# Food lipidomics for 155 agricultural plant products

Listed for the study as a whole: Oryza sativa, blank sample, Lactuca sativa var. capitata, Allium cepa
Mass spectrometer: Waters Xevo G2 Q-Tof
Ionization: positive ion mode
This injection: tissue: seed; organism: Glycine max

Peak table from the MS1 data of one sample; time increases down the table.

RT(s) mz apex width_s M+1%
498 1028.8793 1.2e3 10 -
500 917.6926 2.9e3 10 -
500 998.8566 2.7e3 13 -
500 953.8128 1.9e3 24 -
500 987.8639 1.4e3 6 -
502 1162.9988 2.8e3 6 -
502 976.8704 2.2e3 6 -
502 951.8186 1.5e3 10 -
502 420.3208 1.3e3 23 -
502 1162.9543 1.2e3 17 -
509 943.8036 3.2e3 11 -
509 964.6435 2.7e3 9 -
509 575.5038 2.3e3 9 -
511 599.5038 2.7e3 13 -
513 898.1932 3.0e3 11 -
513 1042.6484 1.2e3 18 44
513 882.6260 1.1e3 13 -
515 881.7501 3.6e3 13 79
515 898.2995 3.1e3 18 -
515 903.5889 2.0e3 9 -
515 882.6772 1.4e3 11 -
515 881.5204 1.0e3 9 -
515 1001.8884 9.6e2 11 -
515 906.7385 7.3e2 13 -
517 1040.6560 7.7e2 11 -
517 103.1150 6.6e2 11 -
517 1017.8684 6.2e2 17 -
519 954.8332 3.1e3 13 54
519 919.7137 2.7e3 13 -
519 1028.9004 1.9e3 11 -
519 1193.9903 1.7e3 19 -
519 251.1889 1.2e3 24 -
519 986.8300 1.1e3 9 -
519 1004.8489 5.4e2 11 -
522 716.5176 3.1e3 13 -
522 947.8164 1.7e3 17 -
522 149.9314 1.6e3 13 -
522 190.9595 1.2e3 13 -
522 871.7655 9.3e2 26 -
522 713.4956 7.3e2 19 -
522 129.1049 5.3e2 11 -
524 939.6299 2.3e3 13 -
524 691.5162 2.2e3 13 -
524 976.8818 1.5e3 13 -
524 960.8412 1.0e3 13 -
526 948.8434 1.5e3 24 -
528 575.4997 3.0e3 13 -
528 1164.9709 2.4e3 20 90
528 1169.9892 7.7e2 18 -
530 1004.8829 3.2e3 8 85
530 964.6538 1.9e3 8 -
530 985.8394 9.9e2 32 -
530 895.7341 8.3e2 13 -
530 810.7321 5.5e2 18 -
532 601.5179 3.1e3 13 -
532 945.8070 9.8e2 21 -
534 900.1072 2.7e3 9 -
534 999.8715 1.7e3 19 -
534 603.5278 1.7e3 9 -
537 885.7725 1.0e3 11 -
537 884.2324 8.1e2 13 -
539 901.2678 3.3e3 13 -
539 905.7417 2.4e3 15 -
539 988.8636 1.4e3 9 49
539 987.8798 1.1e3 38 -
541 949.8630 2.2e3 11 -
541 956.8489 2.0e3 22 -
541 103.1122 7.8e2 51 -
541 993.6461 6.0e2 11 -
545 716.5153 3.3e3 75 -
545 715.5062 3.2e3 15 -
545 691.5088 3.1e3 19 -
545 718.5298 2.0e3 17 -
545 866.8064 1.3e3 9 -
545 958.8485 8.2e2 13 -
545 890.6978 7.2e2 11 -
545 982.8824 7.2e2 13 -
547 690.6200 3.4e3 15 48
547 955.8413 2.5e3 15 -
547 577.5103 2.0e3 15 -
547 1197.0327 1.1e3 11 -
550 1000.8544 1.4e3 21 -
550 578.5257 1.2e3 9 -
550 228.1951 8.7e2 17 -
552 875.7742 2.8e3 8 -
552 1007.9023 2.3e3 11 -
552 966.6759 1.9e3 11 -
552 968.6653 1.5e3 8 -
552 960.8430 1.1e3 27 -
554 876.3991 3.0e3 8 -
554 859.7741 2.4e3 11 -
554 950.8517 1.1e3 11 73
556 603.5356 3.1e3 10 59
556 1006.8892 2.2e3 19 -
556 886.7741 1.2e3 15 -
558 885.7886 2.7e3 13 -
558 904.6119 1.6e3 21 -
558 901.6320 1.2e3 13 -
558 1046.6864 1.2e3 11 -
558 988.8830 1.0e3 19 -
